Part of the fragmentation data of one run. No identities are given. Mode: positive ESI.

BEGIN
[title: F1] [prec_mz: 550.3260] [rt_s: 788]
> 505.3279 <100>
> 172.0771 <97>
> 363.2692 <91>
> 447.2863 <75>
> 299.3054 <69>
> 223.0666 <66>
> 295.3025 <66>
> 509.3709 <61>
> 291.1874 <58>
> 377.0410 <58>
> 505.3462 <58>
> 293.0470 <55>
> 311.1312 <55>
> 294.2187 <53>
> 333.1919 <53>
> 469.2847 <53>
> 550.3273 <53>
> 95.0912 <50>
> 347.2437 <50>
> 467.1935 <50>
> 497.4694 <50>
END

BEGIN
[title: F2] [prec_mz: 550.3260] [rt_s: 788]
> 182.1609 <100>
> 223.0748 <74>
> 195.1219 <52>
> 228.2244 <48>
> 342.2173 <48>
> 210.1463 <46>
> 309.0469 <44>
> 447.2954 <44>
> 259.1686 <42>
> 389.1256 <40>
> 439.2015 <40>
> 439.2719 <40>
> 517.1932 <40>
> 491.3266 <38>
> 515.4429 <38>
> 248.0402 <36>
> 341.0066 <36>
END

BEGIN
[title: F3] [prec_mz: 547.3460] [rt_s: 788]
> 211.1133 <100>
> 212.1136 <20>
> 154.9172 <19>
> 374.8863 <16>
> 532.2936 <12>
> 149.0991 <11>
> 297.1877 <11>
> 379.2283 <11>
> 279.1711 <10>
> 297.1740 <10>
> 331.2043 <10>
> 507.3965 <10>
> 231.0553 <10>
> 232.1613 <10>
> 530.5000 <10>
> 487.9582 <9>
> 186.1263 <9>
> 213.1896 <9>
> 458.2857 <9>
END

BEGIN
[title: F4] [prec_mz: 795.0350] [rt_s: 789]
> 795.0414 <100>
> 285.1410 <5>
> 761.2789 <4>
> 290.2220 <3>
> 603.0582 <3>
> 271.2101 <3>
> 542.6266 <3>
> 753.9991 <2>
> 563.9329 <2>
> 198.0862 <2>
> 405.2466 <2>
> 263.1284 <2>
> 425.3350 <2>
> 732.4470 <2>
END

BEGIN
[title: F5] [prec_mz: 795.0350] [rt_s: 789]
> 795.0391 <100>
> 752.9512 <5>
> 610.8139 <4>
> 712.9856 <3>
> 737.4751 <3>
> 447.2797 <3>
> 428.7857 <2>
> 233.1740 <2>
> 780.4800 <2>
> 57.9777 <2>
> 542.3488 <2>
> 305.0960 <2>
> 605.0576 <2>
> 618.9260 <2>
END

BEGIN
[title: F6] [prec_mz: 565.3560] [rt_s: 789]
> 327.1386 <100>
> 281.1371 <82>
> 565.3477 <31>
> 309.1400 <29>
> 309.1292 <29>
> 267.1115 <14>
> 322.2056 <14>
> 530.5132 <13>
> 298.1655 <13>
> 240.1627 <11>
> 231.1703 <10>
> 441.8082 <10>
> 442.8046 <10>
> 525.7492 <10>
> 525.3914 <9>
> 524.2968 <9>
> 525.2249 <9>
> 311.1943 <9>
> 340.2325 <8>
> 129.0639 <8>
> 282.1320 <8>
> 332.2298 <8>
> 482.9499 <8>
> 528.4512 <8>
> 115.0064 <7>
> 309.2222 <7>
> 351.0757 <7>
> 509.3018 <7>
> 548.4614 <7>
> 123.1143 <7>
> 265.1457 <7>
> 273.2152 <7>
> 282.2896 <7>
> 310.3084 <7>
> 328.1384 <7>
END

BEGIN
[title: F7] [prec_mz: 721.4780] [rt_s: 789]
> 721.4816 <100>
> 265.1107 <12>
> 424.2324 <11>
> 491.1223 <8>
> 442.3128 <7>
> 616.4288 <7>
> 394.8592 <6>
> 578.4091 <6>
> 85.1043 <6>
> 647.4409 <5>
> 389.1951 <5>
> 440.2741 <5>
> 472.2547 <5>
> 638.9371 <5>
> 259.2147 <5>
> 396.1223 <5>
> 168.1453 <5>
> 329.2092 <5>
> 689.4418 <5>
END

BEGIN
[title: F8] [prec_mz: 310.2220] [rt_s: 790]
> 214.1594 <100>
> 266.1088 <82>
> 196.1153 <80>
> 280.2001 <76>
> 281.1345 <67>
> 199.1365 <59>
> 166.1544 <57>
> 107.0852 <55>
> 192.1083 <55>
> 149.0292 <51>
> 262.1573 <51>
> 295.2354 <49>
> 81.0741 <47>
> 213.0901 <47>
> 266.0882 <47>
> 295.0892 <47>
> 85.0284 <41>
> 95.0866 <41>
> 210.1237 <41>
> 226.1579 <41>
> 171.1035 <39>
> 225.1432 <39>
> 228.1053 <39>
> 239.1732 <39>
> 226.0728 <37>
> 268.2956 <37>
> 308.3305 <37>
> 195.1694 <35>
> 198.0151 <35>
> 287.1320 <35>
> 296.0969 <35>
END

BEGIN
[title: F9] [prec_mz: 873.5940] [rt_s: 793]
> 873.5889 <100>
> 838.7836 <47>
> 810.8887 <30>
> 440.3042 <29>
> 681.7347 <29>
> 749.5551 <29>
> 617.5134 <26>
> 788.4283 <24>
> 413.2762 <23>
> 675.5038 <23>
> 792.9589 <23>
> 443.3194 <22>
> 810.4343 <22>
> 828.5325 <22>
END

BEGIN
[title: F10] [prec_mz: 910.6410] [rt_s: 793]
> 369.2535 <100>
> 767.3231 <73>
> 150.0856 <57>
> 893.4402 <57>
> 905.4130 <57>
> 572.8705 <52>
> 680.5169 <52>
> 387.2585 <50>
> 328.9851 <48>
> 514.2574 <48>
> 577.3526 <45>
> 813.3278 <43>
> 664.4973 <41>
END

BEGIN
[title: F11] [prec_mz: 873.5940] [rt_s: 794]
> 424.3718 <100>
> 852.0438 <71>
> 157.0949 <69>
> 411.3463 <69>
> 262.1888 <65>
> 357.2923 <57>
> 630.4182 <53>
> 323.2231 <52>
> 535.8549 <52>
> 715.5190 <50>
> 788.9135 <45>
> 59.0479 <43>
> 131.0742 <40>
> 221.0793 <40>
> 455.2342 <38>
> 832.5213 <38>
> 706.4390 <36>
> 643.8720 <34>
> 726.9033 <34>
> 825.5981 <34>
> 707.4490 <33>
> 809.3069 <33>
> 174.1209 <31>
> 583.1690 <31>
> 798.5305 <31>
> 841.5436 <31>
END

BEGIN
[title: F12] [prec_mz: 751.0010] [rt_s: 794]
> 751.0087 <100>
> 427.3211 <15>
> 433.2516 <10>
> 727.7984 <4>
> 629.4653 <4>
> 668.9500 <4>
> 734.4892 <4>
> 139.9102 <3>
> 263.0996 <3>
> 633.5802 <3>
> 249.1897 <3>
> 480.2917 <3>
> 436.2717 <3>
> 732.2441 <3>
> 733.2741 <3>
> 257.1895 <3>
> 468.7399 <3>
> 710.4069 <3>
END

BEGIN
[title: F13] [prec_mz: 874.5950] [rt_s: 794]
> 874.5989 <100>
> 658.4917 <22>
> 458.2873 <13>
> 714.4902 <13>
> 791.0076 <10>
> 460.3758 <8>
> 312.1053 <6>
> 203.1419 <6>
> 620.4196 <6>
> 833.9163 <6>
END

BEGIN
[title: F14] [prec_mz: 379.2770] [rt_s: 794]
> 340.3548 <100>
> 340.3719 <21>
> 249.2631 <9>
> 116.1134 <7>
> 255.1777 <6>
> 161.1311 <5>
> 340.0369 <5>
> 89.0590 <5>
> 249.9395 <5>
> 309.2236 <5>
> 149.1280 <4>
> 197.0968 <4>
> 97.0987 <4>
> 137.0442 <4>
> 187.0774 <4>
> 79.0563 <4>
> 91.0162 <4>
> 98.9863 <4>
> 137.0549 <4>
> 144.1366 <4>
> 238.1247 <4>
> 130.1208 <4>
> 133.0711 <4>
> 190.8734 <4>
> 257.1173 <4>
> 363.2785 <4>
> 93.0710 <3>
> 147.0807 <3>
> 189.1606 <3>
> 193.0808 <3>
> 291.2096 <3>
> 340.2640 <3>
END

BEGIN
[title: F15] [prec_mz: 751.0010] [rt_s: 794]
> 751.0104 <100>
> 582.9772 <5>
> 352.3189 <2>
> 622.2991 <2>
> 642.9758 <2>
> 652.4187 <2>
> 285.0982 <2>
> 456.1332 <2>
> 486.9381 <2>
> 562.4344 <2>
> 420.1595 <2>
> 597.4454 <2>
END

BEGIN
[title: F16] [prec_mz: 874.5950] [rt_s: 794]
> 874.5819 <100>
> 562.8892 <14>
> 805.5412 <10>
> 706.4457 <9>
> 431.2826 <8>
> 429.1101 <6>
> 792.9735 <6>
> 725.4923 <5>
> 233.1733 <5>
> 760.6053 <5>
> 482.8224 <5>
> 707.4490 <5>
> 355.0797 <5>
> 507.2490 <5>
> 583.2870 <5>
> 861.6445 <5>
> 387.2503 <4>
END

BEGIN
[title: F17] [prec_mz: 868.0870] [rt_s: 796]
> 868.0850 <100>
> 724.0624 <20>
> 147.0663 <11>
> 233.1844 <11>
> 551.3392 <9>
> 369.3671 <8>
> 301.2160 <7>
> 629.3923 <7>
> 509.2218 <6>
> 720.4263 <6>
> 436.3199 <6>
> 823.5245 <6>
> 231.0632 <5>
> 291.2142 <5>
> 594.4486 <5>
> 678.2806 <5>
END

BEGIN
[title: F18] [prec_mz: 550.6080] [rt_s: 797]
> 253.0161 <100>
> 323.1609 <67>
> 151.1131 <56>
> 485.3277 <55>
> 465.2474 <37>
> 509.4140 <37>
> 305.1965 <34>
> 132.1026 <30>
> 272.3036 <28>
> 225.1273 <27>
> 532.3804 <26>
> 448.3084 <25>
> 151.0934 <22>
> 117.0864 <20>
> 355.2351 <20>
> 411.2346 <20>
END

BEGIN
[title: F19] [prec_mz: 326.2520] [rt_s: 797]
> 241.1015 <100>
> 285.3051 <65>
> 269.1329 <55>
> 215.1792 <54>
> 296.1398 <52>
> 284.3003 <45>
> 326.2516 <41>
> 119.0815 <34>
> 149.0529 <34>
> 257.1057 <32>
> 102.0933 <31>
> 114.1317 <31>
> 153.0708 <31>
> 285.1025 <31>
> 227.1697 <29>
> 284.1368 <29>
> 165.0471 <28>
> 171.1159 <28>
> 201.0849 <28>
> 214.1430 <28>
> 233.0375 <28>
> 267.0017 <28>
> 285.2910 <28>
END

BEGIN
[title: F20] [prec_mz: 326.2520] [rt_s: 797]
> 129.0718 <100>
> 285.1004 <89>
> 134.1008 <85>
> 282.1415 <75>
> 310.1768 <75>
> 163.1472 <72>
> 197.0163 <70>
> 142.0533 <60>
> 198.1326 <60>
> 320.0426 <60>
> 199.1410 <58>
> 177.0984 <55>
> 95.0841 <53>
> 226.1501 <53>
> 284.1562 <53>
> 310.3150 <53>
> 181.1003 <47>
> 254.1083 <47>
> 271.1488 <47>
> 168.0395 <45>
> 172.1058 <45>
> 256.1160 <45>
> 285.1096 <39>
END

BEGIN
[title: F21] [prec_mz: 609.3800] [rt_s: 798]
> 327.1420 <100>
> 496.8264 <65>
> 241.2571 <57>
> 351.2593 <55>
> 281.2631 <51>
> 179.0324 <49>
> 295.1640 <43>
> 355.0805 <43>
> 109.9675 <41>
> 223.1562 <41>
> 172.1416 <39>
> 259.1048 <39>
> 553.3248 <39>
> 409.2607 <37>
> 568.5002 <35>
END

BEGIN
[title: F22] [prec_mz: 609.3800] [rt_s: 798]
> 563.0989 <100>
> 381.1913 <84>
> 227.0726 <75>
> 437.2832 <69>
> 432.1989 <66>
> 545.9547 <66>
> 551.4005 <66>
> 476.1725 <62>
> 297.2805 <59>
> 554.3333 <59>
> 97.1010 <56>
> 211.2348 <56>
> 229.1249 <56>
> 327.1342 <56>
> 582.3600 <56>
END

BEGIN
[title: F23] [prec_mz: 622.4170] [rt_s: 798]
> 113.0628 <100>
> 515.2997 <73>
> 336.2273 <67>
> 507.4050 <67>
> 111.1229 <55>
> 211.0949 <53>
> 585.3492 <53>
> 379.7365 <51>
> 263.2312 <49>
> 435.3296 <47>
> 308.1922 <43>
> 591.3790 <43>
> 582.3967 <41>
> 143.0683 <39>
> 150.0703 <39>
> 466.1219 <39>
> 476.2833 <39>
> 517.9875 <39>
> 252.0719 <37>
> 340.0784 <37>
> 605.4446 <37>
END

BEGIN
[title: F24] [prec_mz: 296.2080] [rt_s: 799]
> 210.1261 <100>
> 184.1221 <85>
> 255.1281 <78>
> 77.0455 <50>
> 212.1087 <44>
> 107.0947 <40>
> 138.9892 <38>
> 102.0823 <33>
> 256.2610 <33>
> 184.1106 <30>
> 109.1028 <27>
> 107.0879 <26>
> 134.1000 <26>
> 165.0357 <26>
> 196.1075 <26>
> 267.2024 <26>
> 211.1056 <24>
> 148.9645 <23>
> 169.1003 <23>
> 215.1612 <23>
> 281.2164 <23>
> 296.2090 <23>
> 122.9723 <22>
> 199.1168 <22>
END

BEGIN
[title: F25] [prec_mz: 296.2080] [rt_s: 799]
> 109.1021 <100>
> 211.1163 <74>
> 296.2039 <58>
> 116.0535 <48>
> 210.1329 <45>
> 184.1052 <38>
> 211.1347 <37>
> 264.1510 <37>
> 125.0229 <36>
> 133.1114 <34>
> 202.0564 <34>
> 256.2785 <34>
> 185.1203 <32>
> 199.0273 <29>
> 211.0039 <29>
> 238.1384 <29>
> 111.0802 <27>
> 266.1916 <27>
> 91.0492 <25>
> 129.0675 <25>
> 149.1277 <25>
> 212.1119 <25>
> 219.0552 <25>
> 237.1176 <25>
END

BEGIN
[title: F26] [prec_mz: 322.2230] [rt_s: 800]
> 322.2269 <100>
> 224.1510 <37>
> 73.0508 <35>
> 247.1216 <33>
> 226.1278 <29>
> 65.0405 <25>
> 236.1524 <25>
> 277.1407 <23>
> 139.0734 <21>
> 293.2119 <21>
> 266.1049 <21>
> 282.0590 <21>
> 223.1225 <20>
> 224.1281 <20>
> 281.0459 <20>
> 83.0520 <19>
> 181.0907 <19>
> 262.9979 <19>
> 266.1688 <19>
> 278.1829 <19>
> 208.1132 <18>
> 252.0978 <17>
> 262.1541 <17>
> 279.1227 <17>
END

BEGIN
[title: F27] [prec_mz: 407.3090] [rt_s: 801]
> 242.1363 <100>
> 163.1519 <89>
> 81.0767 <75>
> 109.1001 <75>
> 358.3584 <75>
> 189.1660 <58>
> 179.1874 <57>
> 137.1395 <51>
> 267.1833 <45>
> 367.3032 <43>
> 222.2315 <32>
> 218.2001 <30>
> 275.2818 <29>
> 205.2014 <27>
> 135.1199 <25>
> 301.1782 <25>
> 343.0619 <25>
> 157.1067 <24>
> 219.2106 <24>
> 79.0500 <23>
> 247.2411 <23>
> 99.0448 <21>
> 125.1295 <21>
> 137.0212 <21>
> 366.4226 <21>
> 389.3261 <21>
END

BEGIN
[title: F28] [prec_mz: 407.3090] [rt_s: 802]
> 289.2915 <100>
> 97.1057 <97>
> 137.1305 <82>
> 275.2721 <66>
> 358.3619 <63>
> 357.3561 <54>
> 151.1458 <53>
> 366.3828 <53>
> 130.1629 <47>
> 73.0281 <38>
> 148.9209 <38>
> 179.1673 <38>
> 137.1234 <37>
> 205.1979 <37>
> 389.3342 <35>
> 193.0416 <34>
> 121.1019 <32>
> 149.1301 <32>
> 91.0577 <31>
> 81.0720 <29>
> 133.0949 <29>
> 194.0334 <29>
> 89.0469 <28>
> 133.0784 <28>
> 271.2431 <28>
> 89.0637 <26>
> 126.0911 <26>
> 135.1199 <26>
> 136.1174 <26>
> 137.0388 <26>
> 150.1288 <26>
> 157.1053 <26>
> 169.0294 <26>
> 185.1323 <26>
> 231.2129 <26>
> 249.1352 <26>
END

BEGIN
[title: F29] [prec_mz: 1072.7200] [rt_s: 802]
> 415.3061 <100>
> 416.3197 <26>
> 397.2943 <17>
> 416.2958 <11>
> 415.3394 <5>
> 649.7590 <5>
> 317.2798 <4>
> 403.3232 <4>
> 569.5254 <4>
> 579.2047 <4>
> 695.5529 <3>
> 713.5558 <3>
> 714.5649 <3>
> 359.9826 <3>
> 398.3127 <3>
> 235.2383 <3>
> 309.2298 <3>
> 237.2029 <3>
> 401.2859 <3>
> 543.8604 <3>
> 732.5729 <3>
> 988.5251 <3>
> 1033.5656 <3>
> 271.2498 <3>
> 401.3029 <3>
> 731.5643 <3>
> 353.1636 <3>
> 369.2636 <3>
> 541.3258 <3>
> 551.5029 <3>
> 579.1255 <3>
> 851.2914 <3>
> 875.6075 <3>
END

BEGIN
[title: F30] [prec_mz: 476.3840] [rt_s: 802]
> 414.4019 <100>
> 435.1031 <42>
> 259.7849 <37>
> 289.2494 <32>
> 433.3570 <30>
> 435.2292 <29>
> 147.1182 <25>
> 221.0891 <24>
> 234.1398 <24>
> 158.0933 <21>
> 347.1908 <21>
> 373.2427 <21>
END

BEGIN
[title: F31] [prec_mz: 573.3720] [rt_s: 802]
> 211.1107 <100>
> 281.1842 <93>
> 211.1216 <91>
> 573.3639 <83>
> 540.3544 <59>
> 474.2367 <38>
> 528.3353 <37>
> 281.2002 <37>
> 225.1336 <35>
> 403.2369 <33>
> 374.1728 <29>
> 83.0877 <28>
> 133.0984 <25>
> 432.2643 <25>
> 157.1007 <23>
> 533.3290 <23>
> 295.1407 <22>
> 349.1928 <22>
> 450.9388 <22>
> 505.3302 <22>
> 178.1184 <21>
> 188.1010 <21>
> 385.2907 <21>
> 543.5851 <21>
> 547.7816 <21>
> 275.2339 <20>
> 330.2042 <20>
> 159.1189 <19>
> 212.1179 <19>
> 282.1755 <19>
> 476.3607 <19>
END

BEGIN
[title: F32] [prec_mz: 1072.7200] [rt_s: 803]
> 415.3082 <100>
> 416.3082 <13>
> 401.2803 <13>
> 702.4461 <12>
> 401.3055 <10>
> 397.2939 <8>
> 331.2952 <7>
> 416.3271 <7>
> 299.2665 <7>
> 387.2766 <7>
> 300.2639 <6>
> 322.7298 <5>
> 876.0325 <5>
> 560.5392 <5>
> 585.1896 <4>
> 678.4371 <4>
> 387.2521 <4>
> 714.5700 <4>
> 215.1384 <4>
> 370.2721 <4>
> 383.2741 <4>
> 402.2928 <4>
> 262.1982 <4>
> 682.4666 <4>
> 695.5231 <4>
> 818.4500 <4>
> 1055.9342 <4>
> 851.5562 <4>
> 1021.6978 <4>
> 1027.6252 <4>
> 402.3106 <3>
> 447.1105 <3>
> 540.9861 <3>
> 713.5385 <3>
> 714.5408 <3>
> 862.4990 <3>
END

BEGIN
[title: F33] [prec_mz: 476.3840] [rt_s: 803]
> 93.0382 <100>
> 171.1300 <78>
> 405.3130 <73>
> 435.3764 <63>
> 370.1385 <59>
> 177.0794 <51>
> 413.3748 <49>
> 95.0841 <47>
> 430.2530 <43>
> 435.2797 <43>
> 441.3135 <43>
> 282.1846 <41>
> 436.2693 <41>
> 377.2908 <39>
> 418.4005 <39>
> 205.1965 <37>
> 435.3580 <37>
END

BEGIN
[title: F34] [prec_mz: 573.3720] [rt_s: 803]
> 281.1841 <100>
> 211.1144 <34>
> 282.1989 <20>
> 310.2711 <17>
> 485.2007 <17>
> 148.9323 <17>
> 500.2808 <17>
> 532.4478 <17>
> 305.0256 <16>
> 415.3156 <15>
> 533.9338 <15>
> 139.0730 <14>
> 542.2697 <14>
> 133.0894 <13>
> 517.3190 <13>
> 109.0977 <13>
> 287.1111 <13>
> 211.1050 <12>
> 211.1318 <12>
> 237.1669 <12>
> 294.1702 <12>
> 333.1478 <12>
> 156.1954 <11>
> 163.1165 <11>
> 387.2377 <11>
END

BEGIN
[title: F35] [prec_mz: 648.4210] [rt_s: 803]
> 648.4254 <100>
> 159.1227 <38>
> 64.9747 <35>
> 281.1956 <33>
> 233.1680 <27>
> 135.1120 <26>
> 319.6798 <26>
> 279.0971 <22>
> 342.0851 <22>
> 122.0581 <21>
> 393.2653 <21>
> 219.1722 <20>
> 253.1970 <20>
> 283.2603 <20>
> 548.4322 <20>
END

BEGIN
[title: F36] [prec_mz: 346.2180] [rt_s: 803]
> 105.0759 <100>
> 163.1420 <61>
> 248.2039 <54>
> 275.1703 <54>
> 99.0241 <49>
> 67.0518 <46>
> 107.0886 <46>
> 330.2785 <46>
> 131.0852 <44>
END

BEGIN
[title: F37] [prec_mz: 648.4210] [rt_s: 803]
> 648.4278 <100>
> 115.0566 <68>
> 89.0699 <57>
> 449.2582 <57>
> 435.2161 <40>
> 469.2986 <38>
> 160.0387 <33>
> 381.3710 <32>
> 480.2202 <28>
> 161.9762 <24>
> 631.5087 <23>
> 282.2557 <21>
> 447.3082 <21>
> 489.3399 <21>
> 603.4073 <21>
> 604.4717 <21>
> 327.2549 <20>
> 499.2182 <20>
> 214.1481 <19>
> 343.1479 <19>
> 422.6971 <19>
> 592.3944 <19>
> 89.0572 <18>
> 191.1490 <18>
> 200.1961 <18>
> 264.2119 <18>
> 589.8890 <18>
END

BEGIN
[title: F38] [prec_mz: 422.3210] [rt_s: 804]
> 150.0298 <100>
> 255.2402 <66>
> 111.1183 <64>
> 215.1424 <59>
> 234.2382 <56>
> 379.4492 <51>
> 404.3337 <48>
> 133.0855 <43>
> 150.1065 <41>
> 179.0658 <39>
> 99.1173 <36>
> 95.0823 <33>
> 199.1453 <33>
> 215.0862 <33>
> 394.2173 <33>
> 188.1024 <31>
> 193.0878 <31>
> 381.3031 <31>
> 381.3193 <31>
> 414.6549 <31>
> 97.1010 <30>
> 194.1934 <30>
> 228.1597 <30>
END

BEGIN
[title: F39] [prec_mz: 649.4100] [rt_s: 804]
> 447.0328 <100>
> 284.1853 <86>
> 295.1839 <86>
> 411.2445 <70>
> 113.0587 <60>
> 449.2958 <60>
> 119.0826 <56>
> 588.2251 <56>
> 620.9171 <56>
> 299.2050 <53>
> 418.3223 <51>
> 335.2610 <49>
> 347.1921 <49>
> 458.3171 <49>
> 468.3611 <49>
> 632.2783 <49>
> 280.2578 <47>
> 643.2812 <47>
> 303.0583 <44>
> 604.5219 <44>
> 105.0392 <42>
> 157.1344 <42>
> 232.7336 <42>
> 392.2786 <42>
> 451.3720 <42>
> 576.3585 <42>
END

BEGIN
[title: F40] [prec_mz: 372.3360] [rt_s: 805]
> 299.2734 <100>
> 193.1710 <86>
> 123.1201 <67>
> 318.2410 <67>
> 222.0437 <61>
> 267.0048 <57>
> 186.1098 <45>
> 303.2766 <43>
> 273.2370 <41>
> 299.0910 <39>
> 175.1125 <37>
> 203.0296 <37>
END

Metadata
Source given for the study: cover crops
Study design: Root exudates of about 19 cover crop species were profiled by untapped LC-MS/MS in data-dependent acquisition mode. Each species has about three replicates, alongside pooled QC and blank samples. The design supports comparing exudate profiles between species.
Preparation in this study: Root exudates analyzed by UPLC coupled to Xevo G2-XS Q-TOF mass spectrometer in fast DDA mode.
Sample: material: root exudate
Study: CoverCrop RootExudates LCMS/MS DDA
